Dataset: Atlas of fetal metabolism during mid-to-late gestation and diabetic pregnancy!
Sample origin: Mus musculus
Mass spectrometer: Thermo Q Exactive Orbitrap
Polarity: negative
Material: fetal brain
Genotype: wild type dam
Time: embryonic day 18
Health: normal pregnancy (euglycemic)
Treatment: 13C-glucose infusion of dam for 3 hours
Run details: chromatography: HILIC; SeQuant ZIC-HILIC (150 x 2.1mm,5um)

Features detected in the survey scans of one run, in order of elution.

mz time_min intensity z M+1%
145.1211 1.89 9.1e4 - -
156.0255 1.89 8.9e4 - -
246.0784 1.89 8.1e4 - -
377.2663 1.89 5.4e4 - -
239.0903 1.89 2.6e4 - -
229.1535 1.94 2.1e5 - -
171.1004 1.94 1.4e5 - -
917.4708 1.94 1.3e5 2 88
222.0418 1.94 9.1e4 - -
127.0743 1.94 9.0e4 - -
218.0470 1.94 8.9e4 - -
185.0256 1.94 6.6e4 - -
903.4557 1.94 6.6e4 2 113
916.4637 1.94 6.3e4 2 102
188.0364 1.94 6.1e4 - -
213.1111 1.94 5.4e4 - -
227.1746 1.94 5.1e4 - -
241.1058 1.94 4.4e4 - -
156.1007 1.94 4.1e4 - -
211.0954 1.94 3.6e4 - -
259.1526 1.94 3.0e4 - -
260.1272 1.94 2.8e4 - -
183.1004 1.99 2.0e5 - -
157.0847 1.99 1.8e5 - -
159.0640 1.99 1.7e5 - -
201.1109 1.99 1.0e5 - -
189.1109 1.99 9.2e4 - -
243.1216 1.99 7.0e4 - -
149.0585 1.99 6.6e4 - -
185.0794 1.99 5.8e4 - -
169.0849 1.99 5.4e4 - -
233.1008 1.99 5.4e4 - -
155.0691 1.99 4.7e4 - -
152.0694 1.99 4.6e4 - -
175.0953 1.99 4.5e4 - -
241.1422 1.99 4.2e4 - -
182.9435 1.99 4.0e4 - -
227.0904 1.99 3.8e4 - -
213.0758 1.99 3.7e4 - -
127.0379 1.99 3.6e4 - -
125.0586 1.99 3.3e4 - -
139.0742 1.99 3.1e4 - -
197.0797 1.99 2.9e4 - -
217.1061 1.99 2.7e4 - -
254.6957 2.04 1.6e5 - -
192.0643 2.04 1.6e5 - -
248.0940 2.04 1.6e5 - -
222.0242 2.04 1.3e5 - -
182.9366 2.04 1.0e5 - -
173.0797 2.04 8.2e4 - -
226.1063 2.04 8.0e4 - -
227.1378 2.04 6.4e4 - -
215.0903 2.04 4.7e4 - -
201.0746 2.04 4.4e4 - -
200.1269 2.04 4.2e4 - -
170.0800 2.04 4.0e4 - -
876.5142 2.04 2.7e4 - -
145.0484 2.09 2.1e5 - -
113.0223 2.09 1.6e5 - -
201.1223 2.09 9.1e4 - -
140.0695 2.09 8.0e4 - -
139.0048 2.09 6.0e4 - -
156.0644 2.09 4.9e4 - -
310.1271 2.09 4.7e4 - -
184.9499 2.09 3.2e4 - -
215.0539 2.09 2.5e4 - -
184.9656 2.14 6.4e4 - -
194.9036 2.14 5.6e4 - -
231.1329 2.14 4.7e4 - -
166.0444 2.14 2.6e4 - -
271.0915 2.14 1.7e4 - -
178.0487 2.20 1.8e5 - -
182.9530 2.20 1.0e5 - -
158.0800 2.20 8.6e4 - -
118.0488 2.20 7.5e4 - -
125.9998 2.20 4.2e4 - -
167.0515 2.20 2.4e4 - -
242.0051 2.20 2.1e4 - -
103.0744 2.20 1.8e4 - -
380.1830 2.20 1.4e4 - -
182.9536 2.25 1.1e5 - -
184.9312 2.25 4.0e4 - -
200.0366 2.25 3.1e4 - -
226.9517 2.25 1.6e4 - -
86.0228 2.25 1.5e4 - -
140.9634 2.25 1.5e4 - -
307.1638 2.25 1.4e4 - -
237.0892 2.30 1.2e5 - -
121.0129 2.30 1.1e5 - -
296.0798 2.30 1.1e5 1 15
121.0225 2.30 7.6e4 - -
149.0255 2.30 6.4e4 - -
188.0328 2.30 4.7e4 - -
184.9503 2.30 3.5e4 - -
166.0287 2.30 3.2e4 - -
121.0206 2.30 2.8e4 - -
275.1014 2.30 2.4e4 - -
466.1836 2.30 2.1e4 - -
164.0331 2.30 1.9e4 - -
132.0281 2.30 1.3e4 - -
